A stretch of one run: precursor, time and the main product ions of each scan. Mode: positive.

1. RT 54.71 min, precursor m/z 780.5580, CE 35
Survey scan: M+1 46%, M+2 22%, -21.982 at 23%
mz,intensity
345.083,28
404.191,24
455.283,15
484.745,20
485.450,16
500.427,40
502.433,94
520.442,99
548.549,100
554.546,16
562.508,17
681.321,16
697.386,32
721.317,77
736.724,22
744.421,30
761.823,21
771.637,37

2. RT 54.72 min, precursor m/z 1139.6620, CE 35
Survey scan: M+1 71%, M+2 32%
mz,intensity
1010.487,4
1053.603,3
1081.525,100
1082.651,3
1111.738,3
1121.594,37

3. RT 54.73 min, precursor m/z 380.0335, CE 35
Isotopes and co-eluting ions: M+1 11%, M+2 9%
mz,intensity
311.950,100

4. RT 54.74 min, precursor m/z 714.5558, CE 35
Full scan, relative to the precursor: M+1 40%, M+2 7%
mz,intensity
291.088,4
377.432,3
378.902,5
484.101,3
503.367,2
512.075,2
516.612,2
534.374,29
537.372,2
548.818,3
549.871,3
552.282,3
573.492,87
599.461,21
616.673,5
696.481,100
697.542,10
705.877,4

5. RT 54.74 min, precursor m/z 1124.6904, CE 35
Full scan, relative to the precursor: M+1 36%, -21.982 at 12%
mz,intensity
864.346,2
995.606,6
1038.692,4
1065.933,14
1066.631,100
1067.574,4
1096.511,3
1106.550,28

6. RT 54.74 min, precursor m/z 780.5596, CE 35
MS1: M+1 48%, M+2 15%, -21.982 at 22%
mz,intensity
319.098,28
484.794,25
492.382,12
499.118,12
500.348,52
502.419,70
520.284,32
540.392,17
548.042,76
553.494,28
572.979,29
597.491,25
651.982,19
687.219,35
697.197,13
721.408,100
722.315,17
763.091,36

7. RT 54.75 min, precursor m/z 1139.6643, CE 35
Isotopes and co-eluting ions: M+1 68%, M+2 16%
mz,intensity
1010.475,4
1053.653,3
1081.556,100
1082.685,3
1111.567,3
1121.567,38

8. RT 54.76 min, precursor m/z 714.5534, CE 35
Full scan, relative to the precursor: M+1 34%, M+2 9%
mz,intensity
377.447,5
387.221,3
460.396,2
516.489,5
519.807,2
534.339,7
543.513,7
551.492,3
552.172,2
554.528,3
567.855,4
573.333,100
574.155,3
599.480,19
665.440,3
668.052,2
696.322,92
697.193,4

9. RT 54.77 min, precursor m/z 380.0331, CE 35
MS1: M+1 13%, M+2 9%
mz,intensity
311.929,100

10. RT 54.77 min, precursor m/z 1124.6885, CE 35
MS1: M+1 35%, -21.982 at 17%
mz,intensity
899.566,2
994.497,3
995.585,8
1038.604,4
1062.456,3
1065.742,57
1066.602,100
1067.550,5
1096.626,3
1105.630,9
1106.656,26

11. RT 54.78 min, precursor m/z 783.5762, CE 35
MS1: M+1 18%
mz,intensity
435.119,10
471.813,27
502.367,31
503.345,18
520.577,31
521.360,15
530.445,8
539.816,8
552.947,8
553.837,55
558.665,34
643.523,17
652.505,8
706.223,8
737.278,100
751.448,9
763.468,21
765.451,28

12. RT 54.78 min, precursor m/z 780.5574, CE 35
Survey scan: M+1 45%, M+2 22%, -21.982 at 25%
mz,intensity
290.828,17
319.237,13
334.065,21
425.277,14
500.227,73
502.360,61
518.367,18
520.381,38
548.292,100
549.094,31
597.306,38
625.724,13
650.543,22
697.186,30
721.215,41
722.590,16
746.846,12
759.403,16

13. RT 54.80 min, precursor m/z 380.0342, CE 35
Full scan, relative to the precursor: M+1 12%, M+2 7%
mz,intensity
311.915,100

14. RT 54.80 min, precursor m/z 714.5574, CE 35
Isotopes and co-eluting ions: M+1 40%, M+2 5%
mz,intensity
455.251,4
477.305,3
498.177,6
512.821,5
516.520,4
534.242,21
552.216,6
573.457,100
599.585,30
620.634,5
626.376,4
633.444,6
634.162,4
665.279,3
696.379,66
697.346,8
698.662,7
705.097,7

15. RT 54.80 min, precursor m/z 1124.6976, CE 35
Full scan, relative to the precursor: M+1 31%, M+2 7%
mz,intensity
995.553,6
1038.634,3
1066.547,100
1067.682,3
1096.543,4
1106.567,25

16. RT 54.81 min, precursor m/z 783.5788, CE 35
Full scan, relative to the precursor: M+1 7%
mz,intensity
460.715,12
499.384,13
502.387,99
503.396,35
520.086,18
521.269,30
527.711,18
549.351,16
554.148,100
599.472,15
603.750,10
611.698,19
685.621,13
701.684,16
708.828,10
737.299,38
759.817,24
763.595,18

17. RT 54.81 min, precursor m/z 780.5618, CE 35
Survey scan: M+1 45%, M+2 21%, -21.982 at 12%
mz,intensity
293.722,24
308.276,13
425.198,17
442.308,12
455.356,19
500.490,100
502.442,63
505.576,14
520.548,54
548.503,81
556.385,11
582.204,16
597.528,49
612.476,28
697.425,48
720.946,33
721.576,25
737.466,14

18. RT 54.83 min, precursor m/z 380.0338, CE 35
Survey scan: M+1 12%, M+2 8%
mz,intensity
311.898,100

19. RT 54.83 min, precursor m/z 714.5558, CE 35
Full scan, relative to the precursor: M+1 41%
mz,intensity
271.151,2
308.021,7
441.496,3
459.300,3
469.250,6
504.086,3
516.851,2
534.293,6
573.431,77
599.629,11
657.677,4
696.318,100
697.363,11
699.980,2
705.618,3

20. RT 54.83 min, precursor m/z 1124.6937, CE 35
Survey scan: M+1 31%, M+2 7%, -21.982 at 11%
mz,intensity
864.463,3
994.844,2
995.628,8
1038.469,5
1062.677,2
1066.025,34
1066.663,100
1067.667,4
1096.575,5
1106.626,34

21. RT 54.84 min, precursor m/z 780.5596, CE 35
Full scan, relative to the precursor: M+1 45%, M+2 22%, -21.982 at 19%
mz,intensity
444.151,40
455.398,26
500.432,63
502.317,57
518.205,34
547.993,20
548.862,52
596.950,58
618.762,56
640.710,70
682.535,26
686.362,19
697.456,38
721.454,100
722.477,55
734.367,53
762.440,30
763.810,35

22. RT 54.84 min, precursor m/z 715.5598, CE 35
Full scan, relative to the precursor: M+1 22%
mz,intensity
334.355,8
365.431,7
443.267,6
478.419,6
535.422,26
548.398,8
553.521,8
574.395,83
575.007,7
584.314,10
600.520,12
609.556,12
617.336,18
668.578,6
669.669,15
697.373,100
698.216,28
705.807,6

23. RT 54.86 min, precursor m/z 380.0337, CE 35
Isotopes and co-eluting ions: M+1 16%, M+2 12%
mz,intensity
311.956,100

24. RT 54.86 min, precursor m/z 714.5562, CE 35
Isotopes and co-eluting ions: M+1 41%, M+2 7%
mz,intensity
393.110,3
483.408,2
484.354,8
489.301,3
502.385,5
511.623,10
534.360,15
573.339,100
573.939,3
599.103,4
599.708,3
609.318,3
624.718,5
629.619,4
668.522,4
686.038,4
696.341,47
697.292,17

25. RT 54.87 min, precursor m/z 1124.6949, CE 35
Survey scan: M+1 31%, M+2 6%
mz,intensity
994.655,3
995.636,7
1038.608,3
1065.781,39
1066.620,100
1067.665,3
1096.646,3
1105.825,8
1106.646,27

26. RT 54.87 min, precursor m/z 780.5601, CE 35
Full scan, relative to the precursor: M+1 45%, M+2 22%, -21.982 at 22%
mz,intensity
337.266,12
349.238,10
448.081,9
478.727,16
500.461,15
502.605,19
518.185,64
520.335,28
532.266,11
548.080,100
597.751,12
599.803,9
697.451,43
721.652,18
722.451,10
737.267,10
746.444,12
758.613,8

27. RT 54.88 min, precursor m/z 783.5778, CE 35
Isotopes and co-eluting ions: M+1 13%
mz,intensity
277.344,36
311.857,13
319.376,17
381.193,10
443.477,25
499.402,30
502.402,26
503.396,100
520.495,86
521.535,19
558.707,57
559.346,48
600.529,28
727.452,10
737.067,93
760.729,15
764.354,14
765.495,19

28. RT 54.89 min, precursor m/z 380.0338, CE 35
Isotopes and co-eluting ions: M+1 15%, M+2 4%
mz,intensity
311.929,100

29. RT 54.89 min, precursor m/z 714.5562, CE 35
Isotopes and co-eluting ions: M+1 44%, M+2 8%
mz,intensity
294.881,4
337.021,3
376.193,4
460.473,3
511.592,6
516.828,4
534.399,13
549.549,4
573.510,100
581.011,3
599.358,10
599.988,2
616.387,4
640.874,6
665.476,3
696.435,72
697.488,9
698.528,15

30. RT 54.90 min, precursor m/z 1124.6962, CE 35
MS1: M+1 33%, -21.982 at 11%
mz,intensity
864.563,2
994.571,2
995.561,6
1038.617,4
1065.674,24
1066.626,100
1067.606,4
1096.630,4
1105.812,6
1106.635,23

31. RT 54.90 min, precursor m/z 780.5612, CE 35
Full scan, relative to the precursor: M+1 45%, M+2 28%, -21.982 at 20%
mz,intensity
396.015,31
440.423,31
455.291,37
497.438,28
500.414,63
502.262,83
516.431,56
518.116,37
520.104,65
548.269,73
597.220,28
655.041,84
697.388,43
712.706,36
720.672,27
721.359,100
728.679,37
756.128,24

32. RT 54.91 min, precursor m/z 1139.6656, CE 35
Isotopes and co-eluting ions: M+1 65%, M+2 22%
mz,intensity
1010.506,4
1053.615,2
1081.540,100
1082.617,3
1111.555,3
1121.578,39

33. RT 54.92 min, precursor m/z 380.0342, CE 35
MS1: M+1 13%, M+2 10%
mz,intensity
311.900,100

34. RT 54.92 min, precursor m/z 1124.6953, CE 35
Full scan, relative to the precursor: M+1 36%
mz,intensity
994.710,2
995.611,6
1038.695,4
1065.578,23
1066.584,100
1067.553,4
1096.747,3
1105.590,6
1106.599,25

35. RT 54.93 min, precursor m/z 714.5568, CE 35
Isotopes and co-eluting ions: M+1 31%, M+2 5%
mz,intensity
334.049,3
392.812,2
434.204,2
520.473,5
534.350,15
551.812,3
568.615,2
573.463,100
576.412,2
586.166,3
599.397,17
601.894,5
646.411,3
648.755,4
689.965,10
696.429,60
697.401,16

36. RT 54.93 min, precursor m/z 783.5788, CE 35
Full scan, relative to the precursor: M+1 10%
mz,intensity
344.890,8
391.235,8
411.012,22
454.898,9
502.341,34
503.418,8
541.406,16
554.093,59
558.507,19
559.123,62
561.245,25
574.870,12
600.807,9
685.485,12
736.399,14
737.453,100
747.723,12
763.572,9

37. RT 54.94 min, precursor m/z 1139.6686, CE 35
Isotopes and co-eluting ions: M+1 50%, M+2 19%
mz,intensity
1010.514,4
1053.545,3
1081.542,100
1082.622,4
1111.531,3
1121.616,37

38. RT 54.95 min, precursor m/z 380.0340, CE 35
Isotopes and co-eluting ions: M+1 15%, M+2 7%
mz,intensity
311.948,100

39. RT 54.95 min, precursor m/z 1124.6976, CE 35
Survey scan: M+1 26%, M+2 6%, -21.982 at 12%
mz,intensity
995.583,8
1038.588,4
1065.895,19
1066.644,100
1067.493,4
1096.729,3
1105.788,3
1106.615,27

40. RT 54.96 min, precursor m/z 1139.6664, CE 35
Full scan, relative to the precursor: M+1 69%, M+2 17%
mz,intensity
1010.548,5
1053.503,3
1081.521,100
1082.480,3
1111.611,2
1121.567,41

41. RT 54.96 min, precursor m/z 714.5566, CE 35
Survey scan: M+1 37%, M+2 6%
mz,intensity
336.882,3
534.388,4
535.390,3
549.422,3
573.460,100
576.001,2
586.650,4
599.417,7
602.280,3
682.758,3
696.411,42
697.413,13
705.789,3

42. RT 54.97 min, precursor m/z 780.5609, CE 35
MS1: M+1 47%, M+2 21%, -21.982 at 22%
mz,intensity
309.327,15
349.087,32
442.372,24
500.483,100
502.417,40
520.365,31
547.613,30
548.571,69
571.264,14
572.065,14
597.589,34
598.934,16
604.603,14
612.424,15
637.923,29
697.484,27
721.329,21
762.490,20

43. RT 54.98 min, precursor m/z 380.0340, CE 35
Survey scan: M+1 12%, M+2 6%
mz,intensity
311.932,100

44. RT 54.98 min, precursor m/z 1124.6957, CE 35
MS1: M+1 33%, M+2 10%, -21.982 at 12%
mz,intensity
864.480,2
995.528,8
1038.516,5
1065.713,22
1066.600,100
1067.589,4
1096.741,3
1105.791,4
1106.627,26

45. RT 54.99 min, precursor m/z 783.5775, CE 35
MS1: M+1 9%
mz,intensity
319.302,12
413.439,13
461.497,8
487.426,12
500.563,12
502.219,37
503.428,48
504.247,8
520.222,13
521.415,62
548.021,29
553.594,34
558.714,100
559.378,14
642.196,22
654.087,15
737.586,24
763.633,17

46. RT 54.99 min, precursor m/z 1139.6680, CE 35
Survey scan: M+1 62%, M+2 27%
mz,intensity
1010.536,5
1053.576,4
1081.557,100
1082.594,3
1111.615,2
1121.573,39

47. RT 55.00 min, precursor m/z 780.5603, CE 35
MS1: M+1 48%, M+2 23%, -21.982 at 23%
mz,intensity
334.330,21
445.826,23
452.861,21
455.451,18
496.092,26
500.304,63
502.404,85
518.586,28
521.521,15
548.087,16
548.846,22
572.385,23
597.432,15
661.548,15
697.443,44
721.496,100
724.337,26
738.578,15

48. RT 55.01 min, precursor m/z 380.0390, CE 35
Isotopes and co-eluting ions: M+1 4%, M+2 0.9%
mz,intensity
311.951,100

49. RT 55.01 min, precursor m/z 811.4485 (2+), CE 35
mz,intensity
666.384,20
679.925,14
680.561,51
723.134,15
727.796,4
736.809,100
737.470,37
788.539,24
793.682,12
801.978,4
995.390,4
1065.557,6
1066.430,7
1164.544,9
1165.542,17
1166.521,6
1221.502,4
1222.515,8

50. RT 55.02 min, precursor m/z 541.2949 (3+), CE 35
mz,intensity
482.170,2
491.360,13
497.901,5
509.757,7
525.568,5
680.375,3
736.607,100

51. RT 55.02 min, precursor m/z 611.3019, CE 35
mz,intensity
195.091,12
196.143,7
236.210,8
365.356,7
366.311,7
367.291,9
368.262,7
369.160,7
370.282,9
397.295,35
398.326,63
399.268,85
437.233,9
438.277,10
448.224,22
449.260,59
450.302,100
579.166,35

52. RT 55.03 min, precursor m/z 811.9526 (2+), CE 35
mz,intensity
666.621,15
680.201,31
680.868,47
681.561,9
723.240,21
728.065,6
736.797,65
737.510,100
788.827,33
789.578,8
794.175,15
802.602,6
1066.533,8
1067.469,9
1165.479,14
1166.479,18
1222.527,6
1223.538,8

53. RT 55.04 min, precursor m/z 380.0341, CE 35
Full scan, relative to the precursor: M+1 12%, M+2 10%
mz,intensity
311.968,100

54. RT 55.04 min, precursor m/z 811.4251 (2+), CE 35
mz,intensity
666.222,15
680.283,56
681.035,13
722.773,15
723.451,5
728.122,6
736.774,100
737.412,32
788.316,15
788.991,8
793.705,9
802.111,6
1065.442,4
1066.485,7
1164.456,9
1165.526,20
1166.559,6
1222.506,8

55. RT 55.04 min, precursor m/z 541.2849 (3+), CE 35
mz,intensity
456.358,2
491.365,22
497.742,6
498.386,3
509.734,16
525.664,11
582.849,4
626.294,4
679.830,7
680.653,5
736.270,100
736.918,91

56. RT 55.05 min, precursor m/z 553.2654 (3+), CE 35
mz,intensity
425.851,19
451.720,15
456.794,13
481.438,19
529.659,12
532.443,12
533.669,27
538.157,13
541.790,34
575.456,45
621.971,25
631.998,37
676.494,34
681.673,21
690.519,100
701.602,20
732.964,27
746.993,15

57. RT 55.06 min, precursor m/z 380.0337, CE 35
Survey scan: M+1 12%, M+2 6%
mz,intensity
311.888,100

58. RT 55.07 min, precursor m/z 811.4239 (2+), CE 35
mz,intensity
666.197,13
666.987,4
680.228,53
680.970,16
722.778,16
728.065,6
736.791,100
737.487,33
788.588,22
793.255,4
794.030,9
802.084,4
1066.397,7
1164.443,8
1165.522,22
1166.522,5
1222.506,9
1223.487,5

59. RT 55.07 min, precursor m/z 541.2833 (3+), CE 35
mz,intensity
456.253,2
491.353,13
497.818,3
509.861,9
525.735,5
626.323,2
679.775,3
680.389,4
736.516,100
737.418,4

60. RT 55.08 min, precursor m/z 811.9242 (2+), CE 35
mz,intensity
666.149,7
666.980,12
680.168,24
680.945,42
722.783,5
723.488,12
728.594,5
736.800,51
737.505,100
788.946,29
793.867,5
794.524,10
1066.512,6
1067.481,6
1164.542,5
1165.528,11
1166.505,16
1223.540,7

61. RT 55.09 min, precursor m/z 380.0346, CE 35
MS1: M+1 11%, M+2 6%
mz,intensity
311.948,100

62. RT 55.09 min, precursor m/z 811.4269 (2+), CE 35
mz,intensity
666.240,13
680.364,46
681.463,3
722.934,13
728.233,4
736.927,100
737.923,4
788.334,12
788.966,5
793.609,10
802.173,4
1065.437,3
1066.469,8
1164.437,5
1165.464,15
1166.542,5
1221.603,4
1222.523,6

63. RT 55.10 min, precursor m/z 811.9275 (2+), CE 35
mz,intensity
666.221,3
666.947,9
680.193,21
681.018,36
722.759,5
723.490,9
736.651,28
737.463,100
788.974,20
794.197,9
802.398,4
1066.559,5
1164.451,4
1165.595,9
1166.569,16
1167.653,4
1222.605,5
1223.543,5

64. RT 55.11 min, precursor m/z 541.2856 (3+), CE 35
mz,intensity
491.405,14
497.740,3
509.745,11
525.158,3
525.793,7
582.578,2
679.847,3
680.556,2
736.542,100
737.415,5

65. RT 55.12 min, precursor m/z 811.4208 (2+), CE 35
mz,intensity
666.210,16
667.023,5
680.237,55
680.972,18
722.796,11
723.476,6
728.186,6
736.749,100
737.460,31
788.487,26
793.301,4
794.056,9
995.558,5
1066.435,8
1164.601,7
1165.543,17
1166.489,5
1222.580,8

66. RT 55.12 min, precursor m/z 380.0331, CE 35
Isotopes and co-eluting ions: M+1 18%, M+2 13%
mz,intensity
311.961,100

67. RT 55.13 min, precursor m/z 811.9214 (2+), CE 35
mz,intensity
666.690,19
680.036,13
680.737,48
681.495,13
723.269,14
728.118,7
728.792,5
736.798,49
737.494,100
789.034,27
794.075,16
802.701,7
1066.443,6
1067.526,5
1165.610,15
1166.504,16
1222.502,7
1223.554,7

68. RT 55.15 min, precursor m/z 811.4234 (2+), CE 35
mz,intensity
665.721,3
666.493,15
680.402,72
722.909,18
728.128,8
736.775,100
737.490,34
788.555,28
793.642,10
794.615,4
802.141,5
1065.456,5
1066.485,8
1164.571,8
1165.571,21
1166.591,6
1222.524,11
1223.608,3

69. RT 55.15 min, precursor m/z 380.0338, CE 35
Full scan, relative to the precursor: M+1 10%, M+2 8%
mz,intensity
311.894,100

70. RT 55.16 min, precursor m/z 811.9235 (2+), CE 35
mz,intensity
308.175,3
666.655,14
680.190,23
681.000,38
722.691,5
723.623,13
728.380,6
736.639,29
737.450,100
789.027,22
794.173,9
1066.452,6
1067.483,6
1164.483,6
1165.637,10
1166.591,14
1222.549,5
1223.614,6

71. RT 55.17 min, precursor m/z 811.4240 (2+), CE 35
mz,intensity
666.237,8
680.254,36
681.006,14
722.778,8
728.212,5
736.922,100
738.052,4
788.342,13
789.009,6
793.810,11
995.423,4
1065.418,3
1066.531,5
1164.598,8
1165.525,12
1166.475,6
1221.433,3
1222.572,5

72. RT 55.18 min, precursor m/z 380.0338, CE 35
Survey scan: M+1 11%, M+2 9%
mz,intensity
311.952,100

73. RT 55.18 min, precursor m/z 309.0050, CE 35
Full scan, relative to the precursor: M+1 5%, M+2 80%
mz,intensity
175.005,4
176.060,4
181.156,3
201.936,9
202.993,21
209.070,8
210.109,6
217.102,2
224.024,2
244.107,11
245.071,89
246.038,15
265.908,15
267.001,40
280.022,10
281.032,100

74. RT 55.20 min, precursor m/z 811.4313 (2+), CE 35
mz,intensity
666.216,14
680.241,51
680.964,14
722.679,11
723.498,6
728.293,4
736.770,100
737.480,38
780.197,4
788.467,21
793.580,13
995.433,4
1065.504,4
1066.445,8
1164.662,9
1165.551,14
1166.526,6
1222.499,9

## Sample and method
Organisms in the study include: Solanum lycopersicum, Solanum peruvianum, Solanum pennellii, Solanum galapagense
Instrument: LTQ-FT (Thermo Fisher Scientific)
Sample: cultivar: Furikoma; organism: Solanum lycopersicum; tissue: fruit
Data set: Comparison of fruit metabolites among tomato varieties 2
